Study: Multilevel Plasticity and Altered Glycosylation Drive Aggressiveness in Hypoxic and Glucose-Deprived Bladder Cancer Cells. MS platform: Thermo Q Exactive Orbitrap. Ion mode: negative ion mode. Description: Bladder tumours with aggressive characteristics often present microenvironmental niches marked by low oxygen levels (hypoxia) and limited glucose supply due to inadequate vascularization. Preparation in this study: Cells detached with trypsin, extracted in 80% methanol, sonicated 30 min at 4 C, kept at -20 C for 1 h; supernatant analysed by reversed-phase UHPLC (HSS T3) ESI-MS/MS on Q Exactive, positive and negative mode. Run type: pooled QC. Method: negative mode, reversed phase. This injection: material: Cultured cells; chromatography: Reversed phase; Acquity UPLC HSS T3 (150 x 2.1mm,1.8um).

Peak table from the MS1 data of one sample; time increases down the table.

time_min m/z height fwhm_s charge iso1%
15.55 277.2181 1.2e5 18 - -
15.57 264.8741 2.9e5 9 - -
15.57 129.0913 2.4e5 12 - -
15.57 80.9738 1.6e5 10 - -
15.57 156.0296 1.4e5 83 - -
15.57 199.1704 1.3e5 10 - -
15.59 204.9442 2.4e5 7 - -
15.59 237.9572 2.3e5 5 - -
15.59 256.9214 2.3e5 9 - -
15.59 385.8462 2.2e5 33 - -
15.59 137.0349 2.2e5 12 - -
15.59 178.8400 2.2e5 9 - -
15.59 574.7999 1.9e5 5 - -
15.59 376.8864 1.9e5 8 - -
15.59 444.8412 1.8e5 5 - -
15.59 324.9089 1.8e5 10 - -
15.59 358.9738 1.4e5 10 - -
15.59 101.9236 1.3e5 10 - -
15.59 372.9894 1.3e5 9 - -
15.61 222.8636 2.8e5 14 - -
15.61 376.8525 2.8e5 10 - -
15.61 115.9199 2.5e5 17 - -
15.61 438.8571 2.3e5 9 - -
15.61 392.8477 2.1e5 49 - -
15.61 218.9825 2.0e5 14 - -
15.61 464.7777 1.5e5 5 - -
15.61 346.8420 1.5e5 8 - -
15.61 438.8238 1.4e5 11 - -
15.61 176.8577 1.3e5 33 - -
15.63 263.9167 3.2e5 8 - -
15.63 370.8698 3.1e5 22 - -
15.63 340.8368 3.0e5 22 - -
15.63 322.9296 1.6e5 8 - -
15.63 145.0501 9.7e4 14 - -
15.65 519.3287 2.9e5 6 - -
15.65 346.9383 2.2e5 6 - -
15.65 291.9117 1.9e5 13 - -
15.65 90.9970 1.6e5 17 - -
15.65 408.9089 1.3e5 5 - -
15.65 257.9549 1.3e5 8 - -
15.65 294.8799 1.2e5 9 - -
15.65 288.9279 1.2e5 10 - -
15.67 234.7618 3.1e5 6 - -
15.67 448.8548 2.8e5 8 - -
15.67 230.7667 2.8e5 5 - -
15.67 386.8429 2.7e5 22 - -
15.67 378.8758 2.6e5 9 - -
15.67 420.8596 2.5e5 9 - -
15.67 380.9138 2.3e5 8 - -
15.67 268.9537 2.2e5 10 - -
15.67 298.9371 2.1e5 9 - -
15.67 366.9122 1.9e5 10 - -
15.67 359.8990 1.7e5 9 - -
15.67 317.8994 1.6e5 8 - -
15.67 374.9333 1.6e5 5 - -
15.67 342.9167 1.6e5 5 - -
15.67 92.9190 1.5e5 19 - -
15.67 330.8941 1.4e5 14 - -
15.67 324.9435 1.4e5 9 - -
15.67 352.9062 1.3e5 5 - -
15.67 258.9528 1.1e5 13 - -
15.67 498.8027 1.0e5 6 - -
15.69 326.8311 2.7e5 25 - -
15.69 358.8887 2.5e5 8 - -
15.69 224.9511 2.4e5 15 - -
15.69 290.9013 2.4e5 8 - -
15.69 368.9162 2.0e5 11 - -
15.69 226.9815 1.9e5 14 - -
15.69 348.9291 1.7e5 5 - -
15.69 312.9258 1.5e5 11 - -
15.69 300.9037 1.5e5 6 - -
15.69 312.8552 1.4e5 18 - -
15.69 266.8860 1.4e5 23 - -
15.69 295.9168 1.3e5 8 - -
15.69 232.9153 1.2e5 9 - -
15.69 248.8877 1.1e5 8 - -
15.69 379.8694 1.1e5 6 - -
15.69 382.9062 1.1e5 5 - -
15.72 192.9935 3.0e5 17 - -
15.72 368.8447 2.9e5 15 - -
15.72 310.9224 2.7e5 10 - -
15.72 249.9114 2.6e5 14 - -
15.72 146.0034 2.6e5 9 - -
15.72 168.8359 2.4e5 10 - -
15.72 151.0012 2.4e5 18 - -
15.72 284.9186 2.1e5 18 - -
15.72 220.9885 2.0e5 15 - -
15.72 316.8021 2.0e5 14 - -
15.72 150.9742 1.9e5 19 - -
15.72 201.9940 1.8e5 6 - -
15.72 141.9591 1.7e5 14 - -
15.72 310.8389 1.7e5 22 - -
15.72 278.9434 1.6e5 10 - -
15.72 508.8330 1.6e5 5 - -
15.72 178.9605 1.6e5 11 - -
15.72 266.9530 1.5e5 8 - -
15.72 346.8910 1.5e5 8 - -
15.72 367.8471 1.5e5 11 - -
15.72 240.9238 1.5e5 15 - -
15.72 198.9410 1.4e5 14 - -
15.72 396.8733 1.4e5 10 - -
15.72 154.9594 1.4e5 10 - -
15.72 355.8966 1.4e5 13 - -
15.72 350.8678 1.4e5 8 - -
15.72 336.8941 1.3e5 14 - -
15.72 149.0031 1.3e5 5 - -
15.72 228.9286 1.2e5 8 - -
15.72 240.8302 1.1e5 9 - -
15.72 236.9419 1.1e5 8 - -
15.72 316.9005 1.0e5 5 - -
15.72 136.9317 1.0e5 6 - -
15.74 87.0077 3.2e5 18 - -
15.74 242.9348 3.2e5 13 - -
15.74 306.9382 3.1e5 17 - -
15.74 150.9875 3.1e5 17 - -
15.74 252.9973 2.8e5 33 - -
15.74 270.9299 2.8e5 14 - -
15.74 396.8392 2.7e5 19 - -
15.74 257.0004 2.7e5 9 - -
15.74 164.8356 2.5e5 13 - -
15.74 206.9832 2.4e5 13 - -
15.74 178.9935 2.3e5 19 - -
15.74 202.9397 2.3e5 13 - -
15.74 248.9131 2.3e5 18 - -
15.74 188.9490 2.2e5 13 - -
15.74 229.0050 2.1e5 5 - -
15.74 199.8501 1.9e5 12 - -
15.74 173.9984 1.8e5 10 - -
15.74 172.8300 1.8e5 9 - -
15.74 200.9336 1.8e5 13 - -
15.74 255.9479 1.5e5 13 - -
15.74 207.9656 1.5e5 8 - -
15.74 259.9343 1.4e5 9 - -
15.74 181.9170 1.3e5 6 - -
15.74 395.8426 1.3e5 13 - -
15.74 364.8903 1.2e5 14 - -
15.74 191.9554 1.2e5 14 - -
15.74 142.9507 1.2e5 8 - -
15.74 190.8583 1.1e5 8 - -
15.76 197.8523 3.2e5 13 - -
15.76 195.8551 3.0e5 12 - -
15.76 268.9195 2.7e5 13 - -
15.76 242.8764 2.5e5 14 - -
15.76 192.9105 2.4e5 10 - -
15.76 234.9794 2.1e5 9 - -
15.76 312.9132 1.6e5 9 - -
15.76 148.9838 1.5e5 20 - -
15.76 408.7900 1.3e5 15 - -
15.76 336.8807 1.2e5 13 - -
15.76 264.9641 1.2e5 14 - -
15.76 188.8615 1.1e5 5 - -
15.76 125.0237 1.1e5 15 - -
15.76 288.8072 1.1e5 8 - -
15.78 269.9368 2.2e5 13 - -
15.78 219.9300 1.8e5 13 - -
15.78 245.9511 1.6e5 21 - -
15.78 176.9788 1.4e5 35 - -
15.78 215.8800 1.3e5 10 - -
15.78 299.8944 1.0e5 15 - -
15.80 170.9458 3.0e5 18 - -
15.80 223.9632 2.9e5 27 - -
15.80 246.9658 2.6e5 17 - -
15.80 370.8391 1.8e5 12 - -
15.80 321.8733 1.5e5 33 - -
15.80 316.8715 1.4e5 18 - -
15.80 317.8231 1.4e5 13 - -
15.80 302.8996 1.3e5 12 - -
15.80 265.8958 1.2e5 15 - -
15.80 295.8942 1.1e5 13 - -
15.82 335.8998 2.7e5 24 - -
15.82 435.8227 1.7e5 18 - -
15.82 354.8681 1.2e5 13 - -
15.82 178.9233 1.1e5 6 - -
15.82 407.8286 1.1e5 6 - -
15.84 205.9158 2.6e5 32 - -
15.84 397.8695 2.3e5 33 - -
15.84 363.8941 2.2e5 21 - -
15.84 139.9775 2.1e5 30 - -
15.84 246.9427 2.1e5 17 - -
15.84 236.9138 1.5e5 18 - -
15.84 505.8023 1.3e5 21 - -
15.84 142.8753 8.8e4 8 - -
15.87 284.9015 2.3e5 37 - -
15.87 307.8910 1.5e5 25 - -
15.87 469.7993 1.3e5 18 - -
15.87 263.8666 1.3e5 18 - -
15.87 405.8647 1.1e5 13 - -
15.87 233.9473 9.2e4 10 - -
15.89 369.8744 2.9e5 30 - -
15.89 338.8334 2.8e5 32 - -
15.89 257.8825 2.6e5 26 - -
15.89 265.9159 1.8e5 25 - -
15.89 221.9051 1.7e5 18 - -
15.89 271.8883 1.6e5 26 - -
15.89 357.8081 1.6e5 21 - -
15.89 424.8190 1.3e5 26 - -
15.89 384.8265 1.3e5 26 - -
15.89 347.8497 1.2e5 13 - -
15.89 196.9717 1.2e5 8 - -
15.89 183.9253 1.1e5 21 - -
